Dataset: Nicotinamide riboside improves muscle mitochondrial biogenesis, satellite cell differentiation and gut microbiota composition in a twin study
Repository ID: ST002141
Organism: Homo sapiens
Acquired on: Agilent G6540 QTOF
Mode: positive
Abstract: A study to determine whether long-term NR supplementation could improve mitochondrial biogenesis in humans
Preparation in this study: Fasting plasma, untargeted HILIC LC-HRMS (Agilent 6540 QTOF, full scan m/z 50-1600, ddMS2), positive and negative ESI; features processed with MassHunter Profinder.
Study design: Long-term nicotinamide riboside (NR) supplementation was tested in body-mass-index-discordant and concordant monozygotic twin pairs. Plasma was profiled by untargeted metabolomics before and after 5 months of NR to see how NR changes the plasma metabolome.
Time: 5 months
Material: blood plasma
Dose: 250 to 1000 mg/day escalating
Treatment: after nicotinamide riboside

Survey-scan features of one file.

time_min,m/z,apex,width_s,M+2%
11.11,256.265,6.1e2,10,-
11.11,322.281,5.3e2,7,-
11.11,226.127,5.2e2,4,-
11.11,165.111,4.6e2,9,-
11.12,351.330,6.2e2,22,-
11.12,349.293,5.6e2,6,-
11.12,251.155,4.4e2,21,-
11.12,426.341,4.2e2,5,-
11.12,703.538,3.9e2,7,-
11.13,605.387,9.2e2,17,-
11.13,114.056,7.1e2,4,-
11.13,354.336,5.4e2,23,-
11.13,325.201,5.2e2,13,-
11.13,498.403,4.4e2,10,-
11.13,542.423,3.7e2,5,-
11.14,340.354,1.3e3,11,-
11.14,325.205,7.7e2,12,-
11.14,272.223,5.2e2,4,-
11.14,396.360,5.1e2,4,-
11.14,223.216,5.0e2,10,-
11.14,254.214,4.3e2,5,-
11.14,216.197,4.2e2,12,-
11.15,454.374,6.1e2,13,-
11.15,110.060,5.5e2,15,-
11.15,410.346,4.4e2,4,-
11.15,157.133,4.1e2,5,-
11.16,372.275,7.1e2,8,-
11.16,230.173,5.0e2,17,-
11.16,629.502,4.2e2,18,-
11.16,356.315,4.1e2,15,-
11.16,313.326,4.1e2,4,-
11.17,924.016,5.2e2,45,-
11.18,547.399,5.9e2,9,-
11.18,206.190,5.2e2,11,-
11.18,300.200,4.8e2,5,-
11.18,109.101,4.1e2,7,-
11.18,242.213,4.0e2,6,-
11.18,341.131,3.8e2,4,-
11.19,429.339,6.8e2,9,-
11.19,235.136,4.9e2,3,-
11.19,171.102,3.9e2,9,-
11.20,209.164,5.5e2,12,-
11.20,211.170,4.5e2,20,-
11.21,239.082,1.2e3,37,-
11.21,408.332,7.2e2,23,-
11.21,62.929,6.7e2,14,-
11.21,243.133,4.9e2,5,-
11.21,200.199,3.8e2,13,-
11.22,322.285,7.6e2,25,-
11.22,225.126,6.1e2,6,-
11.22,759.572,4.5e2,19,-
11.22,563.467,3.7e2,25,-
11.23,688.520,5.8e2,33,-
11.23,325.205,5.3e2,6,-
11.23,176.142,4.5e2,5,-
11.23,288.254,4.2e2,7,-
11.23,146.061,4.1e2,7,-
11.23,147.056,3.9e2,19,-
11.24,203.063,1.2e3,24,-
11.24,383.399,4.2e2,10,-
11.24,181.087,3.7e2,6,-
11.25,319.286,7.6e2,7,-
11.25,372.348,6.8e2,7,-
11.25,283.177,6.0e2,16,-
11.25,313.330,5.2e2,31,-
11.25,153.138,4.8e2,23,-
11.26,469.392,1.2e3,42,-
11.26,758.570,7.6e2,20,-
11.27,227.154,8.9e2,6,-
11.27,139.050,8.1e2,34,-
11.27,297.244,7.3e2,6,-
11.27,440.381,6.1e2,23,-
11.27,218.077,5.1e2,4,-
11.27,528.436,5.0e2,10,-
11.27,198.185,5.0e2,6,-
11.27,645.499,4.8e2,23,-
11.28,672.526,7.5e2,16,-
11.28,334.306,7.0e2,7,-
11.28,213.197,5.5e2,7,-
11.28,181.169,4.9e2,17,-
11.28,508.545,4.7e2,6,-
11.28,782.568,4.3e2,27,-
11.29,251.153,7.1e2,10,-
11.29,400.303,4.3e2,9,-
11.30,628.499,1.0e3,43,-
11.30,351.328,9.8e2,35,-
11.30,89.060,6.0e2,11,-
11.30,206.192,5.4e2,4,-
11.30,392.288,5.0e2,21,-
11.30,225.121,4.1e2,6,-
11.31,214.181,1.0e3,52,-
11.31,601.471,7.6e2,25,-
11.31,364.307,6.1e2,10,-
11.31,227.212,4.2e2,4,-
11.32,243.209,8.2e2,6,-
11.32,157.170,6.7e2,12,-
11.32,237.171,5.4e2,4,-
11.32,226.121,4.2e2,3,-
11.32,107.070,3.8e2,13,-
11.33,216.198,5.8e2,5,-
11.33,440.374,5.1e2,4,-
11.33,437.371,4.0e2,19,-
11.33,162.066,3.9e2,9,-
11.34,498.400,7.2e2,12,-
11.34,422.345,4.8e2,7,-
11.35,227.173,2.0e3,27,-
11.35,344.228,5.6e2,20,-
11.36,337.325,8.1e2,10,-
11.36,277.199,7.9e2,15,-
11.36,218.076,7.1e2,5,-
11.36,176.144,4.6e2,9,-
11.38,213.145,1.0e3,5,-
11.38,319.287,5.9e2,18,-
11.38,256.174,5.6e2,11,-
11.38,349.294,5.5e2,7,-
11.38,251.156,5.0e2,4,-
11.38,432.285,4.2e2,10,-
11.38,198.186,4.1e2,6,-
11.38,327.200,3.7e2,13,-
11.39,237.233,7.6e2,7,-
11.39,243.207,7.2e2,17,-
11.39,146.061,4.7e2,4,-
11.40,365.344,6.3e2,20,-
11.40,703.539,4.7e2,3,-
11.41,226.123,4.6e2,14,-
11.41,185.164,4.2e2,3,-
11.41,335.280,3.8e2,6,-
11.42,234.096,7.5e2,7,-
11.42,152.117,5.1e2,9,-
11.42,367.374,5.0e2,6,-
11.42,135.055,4.6e2,12,-
11.42,133.075,4.5e2,8,-
11.42,708.510,4.4e2,10,-
11.42,172.097,4.4e2,12,-
11.42,629.499,4.4e2,9,-
11.42,260.163,3.8e2,12,-
11.42,211.141,3.7e2,9,-
11.43,90.935,9.8e2,7,-
11.43,538.539,8.9e2,20,-
11.43,208.169,8.0e2,5,-
11.43,351.331,6.8e2,9,-
11.43,230.176,5.3e2,15,-
11.44,206.190,6.8e2,15,-
11.44,193.143,6.8e2,26,-
11.44,200.166,6.0e2,4,-
11.44,290.287,5.9e2,21,-
11.44,311.186,5.7e2,24,-
11.44,318.025,4.6e2,7,-
11.44,131.080,4.5e2,5,-
11.44,244.263,4.2e2,9,-
11.44,253.098,3.7e2,10,-
11.45,711.209,5.8e2,18,-
11.45,462.321,5.8e2,31,-
11.45,306.278,5.4e2,13,-
11.45,508.545,4.7e2,8,-
11.45,359.097,4.1e2,7,-
11.45,484.394,3.9e2,12,-
11.45,208.134,3.7e2,13,-
11.46,356.317,5.8e2,5,-
11.46,279.159,5.5e2,14,-
11.46,364.304,5.2e2,8,-
11.46,223.988,4.6e2,30,-
11.46,716.549,4.2e2,7,-
11.46,586.468,4.1e2,8,-
11.47,325.202,8.1e2,13,-
11.47,256.227,8.1e2,3,-
11.47,235.133,6.0e2,8,-
11.47,165.110,4.4e2,16,-
11.47,394.313,4.1e2,6,-
11.48,300.202,7.6e2,20,-
11.48,688.518,6.4e2,10,-
11.48,306.272,5.6e2,7,-
11.48,224.129,5.4e2,11,-
11.48,107.069,4.8e2,7,-
11.49,309.297,7.9e2,17,-
11.49,138.103,6.1e2,5,-
11.49,268.227,4.9e2,15,-
11.49,152.100,4.9e2,7,-
11.49,703.544,4.0e2,5,-
11.50,484.403,5.1e2,17,-
11.50,156.138,4.9e2,18,-
11.50,298.048,4.3e2,9,-
11.51,585.476,6.9e2,21,-
11.51,121.087,4.1e2,10,-
11.52,732.549,5.2e2,4,-
11.52,150.075,4.9e2,16,-
11.52,313.326,4.7e2,4,-
11.52,288.252,4.6e2,21,-
11.53,171.149,5.1e2,23,-
11.53,300.226,4.8e2,7,-
11.53,760.577,4.4e2,15,-
11.54,199.130,1.4e3,29,-
11.54,181.168,7.6e2,5,-
11.54,280.237,6.6e2,15,-
11.54,289.293,6.0e2,32,-
11.54,161.070,3.7e2,12,-
11.55,213.144,8.1e2,4,-
11.55,396.358,5.6e2,24,-
11.55,542.426,5.6e2,10,-
11.55,297.244,4.4e2,9,-
